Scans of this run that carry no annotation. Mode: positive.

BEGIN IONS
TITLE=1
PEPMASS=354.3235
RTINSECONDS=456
75.026 24
113.025 18
117.072 38
131.090 25
161.099 11
183.213 11
231.180 11
313.297 36
331.274 18
331.303 100
332.304 32
333.309 16
349.316 27
354.319 40
END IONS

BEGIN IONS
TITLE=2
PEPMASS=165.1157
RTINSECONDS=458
84.048 3
107.061 11
124.088 100
125.075 7
125.091 9
148.093 8
149.120 4
163.095 5
165.116 22
END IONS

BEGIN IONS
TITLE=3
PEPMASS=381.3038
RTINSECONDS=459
80.949 7
100.118 8
107.091 8
119.091 7
123.082 6
123.119 5
179.077 8
191.055 7
239.122 6
359.346 7
361.343 6
379.330 7
379.791 6
381.300 100
END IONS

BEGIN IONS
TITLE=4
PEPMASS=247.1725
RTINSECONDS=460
95.087 9
106.088 8
124.062 6
124.088 100
125.092 9
148.090 10
149.097 10
165.115 10
177.039 8
200.048 6
204.137 8
221.104 8
229.138 8
247.170 35
END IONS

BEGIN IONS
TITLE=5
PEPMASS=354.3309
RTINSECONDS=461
85.098 8
95.015 12
107.053 11
117.077 22
147.085 13
216.921 10
278.120 9
313.296 55
331.305 100
332.297 16
333.294 12
349.314 25
350.321 12
352.203 9
END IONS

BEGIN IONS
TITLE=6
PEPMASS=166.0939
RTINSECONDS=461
83.059 5
84.043 19
108.062 4
120.088 4
124.087 100
125.085 21
125.107 5
142.961 4
148.091 17
164.078 4
END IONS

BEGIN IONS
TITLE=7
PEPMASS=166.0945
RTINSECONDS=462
83.061 3
84.047 8
109.076 3
121.006 5
124.088 100
125.071 6
126.066 5
148.086 6
149.078 4
150.073 5
END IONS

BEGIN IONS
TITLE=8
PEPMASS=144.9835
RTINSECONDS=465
84.960 4
85.041 5
104.045 22
121.966 100
122.963 6
123.965 7
144.985 56
END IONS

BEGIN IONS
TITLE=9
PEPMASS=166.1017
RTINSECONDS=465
80.946 4
83.061 3
84.043 3
107.058 3
108.054 2
123.078 3
124.088 78
125.026 2
125.073 20
126.078 2
148.085 5
151.017 3
162.008 3
166.099 100
END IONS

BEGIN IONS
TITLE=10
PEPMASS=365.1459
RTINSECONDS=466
90.979 7
99.118 8
149.024 14
150.022 3
161.018 4
167.000 4
205.047 3
207.199 3
228.932 3
239.126 3
243.084 4
296.907 3
303.123 4
365.141 100
END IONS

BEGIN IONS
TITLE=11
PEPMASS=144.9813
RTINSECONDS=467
87.017 6
103.047 4
103.962 6
104.049 11
116.973 4
121.886 3
121.967 100
122.022 6
122.971 4
123.967 4
144.982 46
END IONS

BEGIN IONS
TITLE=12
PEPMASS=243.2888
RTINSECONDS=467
122.076 37
130.026 37
133.969 28
135.085 40
143.072 41
161.112 54
184.898 46
187.096 28
195.968 46
202.076 38
202.133 40
216.112 54
226.177 25
243.289 100
END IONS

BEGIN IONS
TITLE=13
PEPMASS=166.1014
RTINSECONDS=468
83.063 4
85.079 3
124.053 7
124.087 76
124.140 4
125.074 9
148.060 7
148.087 6
148.110 3
149.073 5
151.011 5
151.103 4
166.098 100
END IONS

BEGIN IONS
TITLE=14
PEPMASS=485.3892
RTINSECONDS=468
81.074 7
117.013 12
139.074 10
151.153 8
184.885 9
186.128 11
313.273 10
338.121 10
343.213 8
477.962 8
482.366 8
483.313 10
483.344 13
485.387 100
END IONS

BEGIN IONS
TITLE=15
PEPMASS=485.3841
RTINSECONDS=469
117.094 9
124.937 9
140.068 9
173.084 7
177.093 9
204.984 8
242.050 8
311.187 12
329.163 7
400.150 7
444.084 7
478.861 8
483.318 12
485.383 100
END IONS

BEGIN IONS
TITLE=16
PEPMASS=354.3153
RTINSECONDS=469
95.017 20
101.072 10
131.083 19
135.087 11
147.086 20
158.961 15
230.141 13
298.102 12
308.313 13
313.294 28
314.312 14
331.303 100
332.306 32
349.314 29
END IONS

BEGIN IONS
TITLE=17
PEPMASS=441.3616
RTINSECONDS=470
101.070 8
146.054 10
195.120 7
224.098 7
234.012 12
259.039 8
271.052 7
327.334 9
349.165 9
375.210 9
406.385 7
421.356 9
438.493 12
441.366 100
END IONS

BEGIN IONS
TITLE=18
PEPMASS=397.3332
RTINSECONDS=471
80.945 9
109.105 8
133.086 6
163.079 6
181.086 5
182.088 5
187.154 6
215.024 6
336.201 6
337.181 6
363.261 6
379.337 6
395.102 6
397.335 100
END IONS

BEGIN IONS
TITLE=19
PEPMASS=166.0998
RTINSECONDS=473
83.056 3
84.044 4
107.062 4
122.055 3
124.087 64
125.069 4
125.092 8
126.079 7
146.967 4
148.091 13
150.065 5
150.196 3
166.099 100
END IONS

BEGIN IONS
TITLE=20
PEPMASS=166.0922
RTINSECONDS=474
81.043 4
83.056 3
84.044 8
85.039 2
108.008 3
124.088 100
125.085 15
138.105 3
148.092 2
149.078 5
150.064 6
END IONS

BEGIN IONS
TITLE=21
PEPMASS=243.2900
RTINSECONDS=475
109.032 21
141.050 15
146.052 21
158.075 15
162.098 21
172.103 21
197.997 17
203.093 21
205.151 14
225.114 20
233.068 19
243.291 100
END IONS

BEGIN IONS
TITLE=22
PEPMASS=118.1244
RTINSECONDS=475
76.934 100
100.115 36
112.962 50
118.123 61
END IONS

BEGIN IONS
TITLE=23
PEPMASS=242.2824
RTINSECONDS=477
103.037 61
133.081 63
134.079 87
141.162 63
184.888 100
212.133 63
216.105 71
220.873 74
226.185 47
END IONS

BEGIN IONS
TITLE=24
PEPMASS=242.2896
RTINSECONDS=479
87.977 5
111.118 6
112.052 5
125.981 7
149.097 7
184.896 5
193.133 7
199.223 4
203.090 11
207.086 6
222.125 9
242.288 100
END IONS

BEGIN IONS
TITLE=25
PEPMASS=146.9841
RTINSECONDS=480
87.019 5
104.045 12
123.942 7
123.964 100
124.079 5
130.029 14
END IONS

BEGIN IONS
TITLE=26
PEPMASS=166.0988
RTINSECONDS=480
81.043 13
121.074 5
122.072 6
123.081 5
124.049 6
124.087 88
124.167 9
125.090 35
126.055 4
132.071 4
148.090 12
150.067 6
151.001 5
166.100 100
END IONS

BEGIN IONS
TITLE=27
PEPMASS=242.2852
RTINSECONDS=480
112.048 5
127.151 7
128.952 8
184.895 11
197.228 5
200.107 9
205.163 4
226.157 5
242.287 100
END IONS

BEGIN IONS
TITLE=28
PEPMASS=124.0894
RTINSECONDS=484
83.059 2
84.047 1
107.069 1
124.088 100
END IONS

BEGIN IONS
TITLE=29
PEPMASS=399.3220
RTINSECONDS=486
80.953 91
89.062 89
90.970 83
123.048 80
135.972 86
211.099 86
214.162 91
268.898 74
269.112 83
307.194 74
324.321 83
361.370 77
376.206 100
397.323 100
END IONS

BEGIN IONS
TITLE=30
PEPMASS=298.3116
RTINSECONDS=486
144.986 6
162.020 11
190.098 7
199.060 10
201.165 8
213.101 8
240.131 6
241.240 6
255.276 9
258.959 8
277.858 14
288.186 14
296.163 9
298.316 100
END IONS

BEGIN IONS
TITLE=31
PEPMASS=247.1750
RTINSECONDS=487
106.023 10
107.966 6
124.089 100
125.068 7
125.091 7
136.088 6
147.094 8
149.088 13
151.060 9
165.114 9
184.902 8
189.118 14
207.142 6
221.152 20
END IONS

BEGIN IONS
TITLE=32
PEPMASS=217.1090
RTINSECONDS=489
90.976 6
130.062 5
175.102 5
177.114 7
188.117 5
193.015 7
194.006 9
217.105 100
END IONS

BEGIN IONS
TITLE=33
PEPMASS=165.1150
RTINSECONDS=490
82.060 3
83.060 3
84.046 3
108.058 3
121.107 3
123.095 3
124.088 100
125.088 8
126.021 3
144.029 5
147.094 6
148.070 3
148.089 15
163.098 4
END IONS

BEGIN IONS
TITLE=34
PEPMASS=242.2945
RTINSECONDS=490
87.975 100
90.972 82
95.085 63
118.086 79
132.060 82
142.156 68
161.070 55
173.996 74
177.985 47
200.094 68
215.111 61
END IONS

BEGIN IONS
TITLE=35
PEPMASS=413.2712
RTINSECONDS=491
107.969 5
111.119 5
125.019 5
151.984 5
184.883 6
214.984 6
269.132 5
283.111 5
293.146 5
357.155 5
394.031 5
406.696 5
411.354 24
413.271 100
END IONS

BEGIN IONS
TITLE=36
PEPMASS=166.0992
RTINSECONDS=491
80.004 3
84.048 2
84.083 4
108.041 2
124.089 76
125.019 2
125.085 6
126.076 2
148.097 3
150.065 4
166.099 100
END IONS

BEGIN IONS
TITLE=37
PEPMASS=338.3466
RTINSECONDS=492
81.070 20
97.104 20
100.078 13
109.106 14
135.002 18
165.168 10
172.072 10
218.869 10
234.918 12
237.108 15
258.846 11
321.322 12
336.201 10
338.348 100
END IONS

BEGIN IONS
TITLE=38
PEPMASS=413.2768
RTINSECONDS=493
123.080 5
168.016 4
179.068 5
180.957 4
205.005 5
243.102 4
251.236 4
264.853 5
318.217 4
345.773 4
370.012 5
373.164 5
411.314 7
413.273 100
END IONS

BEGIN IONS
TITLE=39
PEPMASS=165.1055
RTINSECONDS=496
83.059 2
84.044 10
107.062 9
123.065 3
123.089 5
124.066 5
124.088 100
125.075 12
126.075 4
148.089 4
149.091 3
END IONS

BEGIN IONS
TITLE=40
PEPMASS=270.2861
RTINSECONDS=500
85.104 9
135.004 7
135.109 5
148.085 8
150.996 5
152.072 7
181.083 5
184.888 4
202.106 6
204.896 5
230.145 17
231.131 10
254.140 5
270.284 100
END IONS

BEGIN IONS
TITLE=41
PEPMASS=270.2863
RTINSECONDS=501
80.947 4
86.104 6
119.059 6
121.063 7
134.125 4
149.073 5
151.056 7
197.102 6
203.098 5
211.098 4
230.141 9
231.134 10
251.204 5
270.285 100
END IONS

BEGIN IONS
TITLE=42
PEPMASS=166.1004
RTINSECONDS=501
82.015 1
82.027 3
84.046 8
107.062 2
108.069 2
122.086 1
123.091 3
124.089 75
125.038 2
125.082 5
129.901 2
148.089 7
149.072 2
166.099 100
END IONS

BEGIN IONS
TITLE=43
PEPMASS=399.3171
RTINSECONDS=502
87.966 73
101.096 59
111.045 78
123.081 78
147.121 66
167.070 68
184.886 61
247.943 73
282.880 61
284.819 90
357.957 73
397.291 98
397.326 80
397.355 100
END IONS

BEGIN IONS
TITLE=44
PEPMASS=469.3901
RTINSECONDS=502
80.949 6
101.062 7
111.121 7
140.072 9
149.135 7
184.894 10
190.026 7
217.083 6
222.078 7
235.105 6
413.383 7
425.842 6
467.362 11
469.392 100
END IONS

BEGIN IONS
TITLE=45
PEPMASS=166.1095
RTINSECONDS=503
80.951 2
81.047 5
83.060 4
84.044 15
97.077 3
98.959 4
123.020 5
124.089 100
124.149 2
125.086 11
142.972 3
148.092 6
150.064 5
END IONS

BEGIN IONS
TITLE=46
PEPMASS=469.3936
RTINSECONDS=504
184.900 15
204.108 6
222.870 9
241.138 9
265.860 10
271.981 6
284.818 9
302.834 9
337.205 8
427.348 8
453.365 9
467.377 8
467.813 14
469.398 100
END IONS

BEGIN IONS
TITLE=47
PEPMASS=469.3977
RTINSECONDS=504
95.090 10
117.070 6
163.000 7
201.151 8
207.025 6
252.888 6
254.887 7
255.127 8
284.804 8
317.043 6
367.221 10
372.225 8
466.432 7
469.399 100
END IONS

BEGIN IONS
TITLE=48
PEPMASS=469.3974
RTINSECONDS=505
97.116 12
123.084 10
180.895 8
180.926 7
283.829 10
337.111 14
352.807 9
409.096 8
417.151 8
453.382 8
467.289 19
467.329 14
467.821 8
469.399 100
END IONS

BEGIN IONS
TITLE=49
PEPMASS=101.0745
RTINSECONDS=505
83.085 3
98.010 3
101.072 100
END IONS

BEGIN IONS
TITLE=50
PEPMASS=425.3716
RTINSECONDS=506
85.103 9
89.063 8
126.026 10
147.020 8
153.001 16
162.913 8
165.161 8
180.995 10
184.894 15
337.139 8
383.003 9
400.285 8
423.237 8
425.372 100
END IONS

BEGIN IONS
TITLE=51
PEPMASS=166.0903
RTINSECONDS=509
80.945 3
83.049 2
83.063 3
84.043 8
85.040 3
94.061 3
107.059 9
115.083 4
122.088 3
124.087 100
125.079 3
125.106 4
148.084 5
149.077 3
END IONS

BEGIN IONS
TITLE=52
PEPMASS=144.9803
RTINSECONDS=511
85.037 3
104.046 12
105.047 2
106.003 2
121.965 100
122.971 2
123.964 5
131.965 4
144.982 39
END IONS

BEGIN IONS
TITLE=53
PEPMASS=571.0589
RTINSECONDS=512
81.032 38
87.046 19
117.090 25
202.140 20
215.148 37
267.176 21
295.228 18
295.900 23
369.991 18
409.268 20
495.592 25
534.645 19
551.710 18
571.061 100
END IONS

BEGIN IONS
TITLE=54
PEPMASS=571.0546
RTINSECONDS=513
81.032 21
89.057 12
117.090 22
131.069 12
146.115 14
173.034 13
200.953 18
211.046 13
259.143 18
352.802 14
554.674 21
569.396 16
569.444 19
571.061 100
END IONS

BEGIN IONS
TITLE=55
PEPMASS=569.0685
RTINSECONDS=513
117.093 85
175.135 46
184.887 51
203.080 45
215.141 43
226.957 100
244.164 49
273.181 59
306.206 43
310.316 44
346.792 50
405.092 46
409.778 44
553.440 48
END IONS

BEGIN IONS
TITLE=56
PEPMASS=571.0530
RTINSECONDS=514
81.033 11
117.091 8
179.134 7
186.127 5
215.146 7
233.022 6
233.171 7
248.166 8
305.876 6
409.774 9
424.727 5
429.278 5
525.896 6
571.053 100
END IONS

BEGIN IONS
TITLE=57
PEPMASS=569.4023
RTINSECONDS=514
81.030 49
117.092 73
175.133 100
186.125 44
195.965 34
202.996 29
244.170 36
248.169 32
313.180 31
418.294 33
477.459 30
504.349 35
564.390 33
566.576 30
END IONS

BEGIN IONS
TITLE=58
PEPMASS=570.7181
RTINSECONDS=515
81.031 4
117.091 9
175.132 7
184.888 4
186.127 5
213.981 3
215.145 9
233.183 3
244.172 3
273.190 4
371.236 4
447.287 3
563.384 3
570.720 100
END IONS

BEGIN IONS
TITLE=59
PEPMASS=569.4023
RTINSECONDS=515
81.030 69
117.089 100
175.134 29
186.123 87
215.144 35
233.180 44
244.170 71
245.167 35
267.178 39
371.245 24
545.355 34
553.360 26
565.218 24
567.255 28
END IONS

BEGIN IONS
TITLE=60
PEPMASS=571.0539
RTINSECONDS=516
81.029 5
115.075 2
117.091 8
175.132 6
186.125 8
215.147 4
233.175 3
244.161 3
267.174 3
302.213 2
400.268 2
487.359 2
569.430 3
571.054 100
END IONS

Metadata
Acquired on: impact
Study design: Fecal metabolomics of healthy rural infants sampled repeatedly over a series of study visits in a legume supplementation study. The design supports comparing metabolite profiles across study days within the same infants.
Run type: blank
Method: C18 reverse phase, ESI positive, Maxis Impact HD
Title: Malawi Legume Study
Repository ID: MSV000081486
